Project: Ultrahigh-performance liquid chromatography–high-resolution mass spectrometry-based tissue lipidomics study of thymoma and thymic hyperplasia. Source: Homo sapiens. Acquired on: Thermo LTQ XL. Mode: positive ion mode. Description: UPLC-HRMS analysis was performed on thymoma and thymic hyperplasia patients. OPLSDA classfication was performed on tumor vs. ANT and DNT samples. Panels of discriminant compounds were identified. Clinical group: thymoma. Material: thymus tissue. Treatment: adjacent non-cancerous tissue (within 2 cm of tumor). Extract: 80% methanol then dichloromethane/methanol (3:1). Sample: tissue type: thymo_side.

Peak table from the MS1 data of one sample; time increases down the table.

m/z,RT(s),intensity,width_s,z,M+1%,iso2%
572.441,837,1.5e4,25,-,-,-
196.920,837,1.2e4,13,-,-,-
199.989,837,1.1e4,13,-,-,-
791.678,837,1.1e4,14,-,-,-
792.636,837,1.1e4,15,-,-,-
758.596,837,8.4e3,11,-,-,-
636.555,837,5.5e3,27,-,-,-
966.482,837,5.4e3,8,-,-,-
788.743,838,1.2e4,10,-,-,-
788.550,838,8.3e3,10,1,53,-
691.670,838,7.8e3,13,-,-,-
429.367,838,5.4e3,15,-,-,-
628.550,839,2.3e4,12,1,35,-
198.114,839,1.7e4,36,-,-,-
356.352,839,1.4e4,32,-,-,-
384.371,839,1.0e4,16,-,-,-
871.619,839,9.6e3,14,1,54,-
1108.768,839,9.4e3,21,1,68,-
384.319,839,6.1e3,27,-,-,-
839.698,840,6.0e4,12,1,42,16
789.635,840,1.2e4,13,-,-,-
787.581,840,7.7e3,6,-,-,-
788.599,840,6.7e3,11,-,-,-
787.816,840,5.6e3,17,-,-,-
423.306,841,1.3e4,77,-,-,-
602.584,841,6.6e3,12,-,-,-
665.589,841,5.5e3,13,-,-,-
407.332,842,5.1e4,145,-,-,-
384.336,842,2.9e4,19,-,-,-
668.593,842,6.3e3,10,-,-,-
800.659,844,9.5e3,7,1,50,-
787.606,844,9.4e3,6,-,-,-
813.737,844,5.7e3,11,-,-,-
654.566,845,6.3e4,8,1,32,-
767.688,845,6.1e4,31,1,40,-
682.597,845,1.9e4,9,1,32,-
198.118,845,1.5e4,9,-,-,-
665.654,845,1.2e4,11,1,47,-
836.668,845,8.7e3,19,-,-,-
339.337,845,7.8e3,24,-,-,-
866.661,845,7.7e3,13,1,79,-
429.366,845,7.2e3,22,-,-,-
1003.935,845,6.1e3,8,-,-,-
445.399,845,5.3e3,58,-,-,-
338.332,846,1.1e4,32,-,-,-
384.368,846,1.1e4,6,-,-,-
676.678,846,1.0e4,27,-,-,-
664.586,846,8.9e3,11,-,-,-
642.578,846,7.7e3,9,1,55,-
806.604,846,5.9e3,29,-,-,-
813.748,846,5.8e3,13,1,49,-
787.639,847,2.3e4,17,-,-,-
813.650,847,2.0e4,16,-,-,-
339.332,847,8.1e3,8,-,-,-
573.445,847,7.0e3,10,-,-,-
769.692,849,6.7e3,30,-,-,-
827.682,849,5.2e3,7,-,-,-
431.411,850,2.7e4,226,-,-,-
924.741,850,1.3e4,9,1,52,-
368.425,850,8.3e3,30,-,-,-
813.636,850,7.3e3,14,-,-,-
896.711,850,4.0e4,8,1,51,20
384.330,850,1.3e4,40,-,-,-
429.415,850,1.1e4,33,-,-,-
408.336,851,6.1e3,39,-,-,-
891.882,852,1.3e4,9,1,51,-
868.677,852,8.4e3,16,1,75,-
415.388,852,8.2e3,36,-,-,-
384.356,853,2.7e4,53,1,26,-
929.762,853,2.5e4,35,1,35,-
384.369,853,1.1e4,26,-,-,-
787.739,853,9.8e3,13,-,-,-
832.663,853,7.0e3,8,1,45,-
814.569,853,6.0e3,7,-,-,-
810.681,854,6.4e4,8,1,53,11
788.713,854,7.8e3,13,-,-,-
273.494,854,6.0e3,29,-,-,-
800.615,855,2.0e4,9,1,43,-
842.661,855,2.0e4,30,1,53,-
701.510,855,1.6e4,8,1,52,-
787.623,855,1.1e4,11,-,-,-
744.591,855,5.9e3,21,-,-,-
355.368,855,5.7e3,25,-,-,-
685.537,856,2.2e4,8,1,42,-
753.643,856,6.2e3,74,-,-,-
1068.875,856,5.7e3,8,-,-,-
774.601,857,6.0e4,11,1,39,9
928.759,857,3.8e4,33,-,-,-
868.689,857,5.3e3,15,-,-,-
384.337,858,2.5e4,20,-,-,-
384.334,858,2.5e4,7,-,-,-
732.612,858,2.1e4,10,1,43,-
787.644,858,1.9e4,6,-,-,-
788.635,858,1.5e4,7,-,-,-
818.588,858,1.4e4,55,-,-,-
593.596,858,1.2e4,9,1,42,-
824.614,858,1.2e4,8,1,82,-
900.726,858,9.4e3,32,1,86,-
711.552,858,8.2e3,7,-,-,-
385.363,858,7.8e3,24,-,-,-
806.647,858,7.3e3,15,1,63,-
844.604,858,6.8e3,38,-,-,-
488.393,858,6.6e3,48,-,-,-
791.645,858,6.2e3,8,-,-,-
110.060,858,5.2e3,27,-,-,-
734.628,859,4.3e4,9,1,49,12
675.675,859,2.0e4,30,-,-,-
1122.784,859,9.4e3,7,1,52,-
760.643,859,7.7e3,15,1,76,-
592.601,859,6.6e3,12,-,-,-
429.376,860,1.2e4,22,-,-,-
429.391,860,8.8e3,14,-,-,-
727.525,860,7.7e3,10,-,-,-
947.673,860,5.7e3,19,-,-,-
816.702,861,6.8e4,10,1,26,-
787.714,861,8.0e3,13,-,-,-
385.339,861,8.0e3,29,-,-,-
429.426,861,5.6e3,16,-,-,-
926.743,862,5.0e4,20,1,61,-
931.697,862,8.6e3,25,1,69,-
944.753,862,7.9e3,34,-,-,-
384.376,862,6.5e3,17,-,-,-
413.381,862,5.9e3,47,-,-,-
877.683,862,5.6e3,6,-,-,-
954.774,863,2.0e4,22,1,59,-
338.334,863,1.1e4,8,-,-,-
791.561,864,2.7e4,67,-,-,-
199.986,864,1.1e4,11,-,-,-
359.371,864,6.6e3,70,-,-,-
426.320,865,6.9e3,19,-,-,-
814.558,865,6.1e3,34,-,-,-
946.768,866,1.1e4,50,-,-,-
827.698,867,3.4e4,16,1,64,20
876.682,867,1.3e4,12,-,-,-
788.544,867,9.7e3,35,-,-,-
894.694,867,6.1e3,25,-,-,-
305.303,867,5.7e3,26,-,-,-
384.309,867,5.2e3,14,-,-,-
338.326,868,1.1e4,15,-,-,-
945.757,868,6.0e3,36,-,-,-
918.737,868,5.2e3,35,-,-,-
846.621,869,6.5e4,12,1,44,10
850.667,869,5.8e3,14,1,66,-
324.217,869,5.5e3,26,-,-,-
384.372,870,8.2e3,36,-,-,-
1047.795,870,7.1e3,26,1,54,-
430.375,870,6.4e3,43,-,-,-
385.342,870,5.8e3,6,-,-,-
833.708,871,1.1e4,17,-,-,-
608.597,871,9.4e3,9,1,45,-
739.627,871,5.7e3,52,-,-,-
792.669,872,1.7e4,21,1,49,-
198.112,872,1.5e4,7,-,-,-
871.645,872,9.8e3,7,1,48,-
823.664,872,9.7e3,12,1,66,-
767.658,872,8.5e3,26,-,-,-
819.592,872,8.0e3,68,-,-,-
429.556,872,7.1e3,4,-,-,-
822.680,872,5.5e3,31,-,-,-
789.668,873,1.7e4,44,-,-,-
598.576,873,1.3e4,30,-,-,-
834.715,873,9.4e3,17,-,-,-
384.325,873,8.7e3,52,-,-,-
960.732,873,6.5e3,8,1,53,-
660.639,873,6.1e3,12,-,-,-
205.086,873,6.1e3,18,-,-,-
722.647,873,6.1e3,28,-,-,-
138.091,873,5.5e3,90,-,-,-
800.649,873,5.4e3,19,-,-,-
634.612,874,4.3e4,8,1,38,10
338.335,874,1.2e4,15,-,-,-
223.149,874,1.3e4,20,-,-,-
792.564,874,8.8e3,35,-,-,-
812.541,874,5.8e3,34,-,-,-
802.666,875,1.8e4,13,-,-,-
776.652,875,1.7e4,9,1,66,51
384.377,875,6.4e3,19,-,-,-
694.597,875,5.5e3,14,-,-,-
816.659,875,5.4e3,6,-,-,-
834.635,876,3.8e4,7,1,50,15
852.682,876,3.0e4,10,1,55,-
766.654,876,1.6e4,37,-,-,-
666.602,876,1.4e4,15,1,47,-
429.391,876,1.2e4,20,-,-,-
904.713,876,9.6e3,12,-,-,-
788.692,876,7.6e3,5,-,-,-
832.700,876,7.0e3,16,-,-,-
401.373,876,6.4e3,10,-,-,-
178.037,876,6.0e3,20,-,-,-
908.732,877,1.3e4,8,-,-,-
668.618,877,1.2e4,6,1,42,-
831.693,877,8.0e3,11,-,-,-
134.986,877,7.8e3,25,-,-,-
664.456,877,7.6e3,55,-,-,-
681.483,878,3.9e4,47,-,-,-
104.106,878,1.7e4,17,-,-,-
645.541,878,1.1e4,7,1,50,-
267.983,878,8.3e3,47,-,-,-
102.130,878,5.6e3,25,-,-,-
677.691,879,1.0e4,10,1,45,-
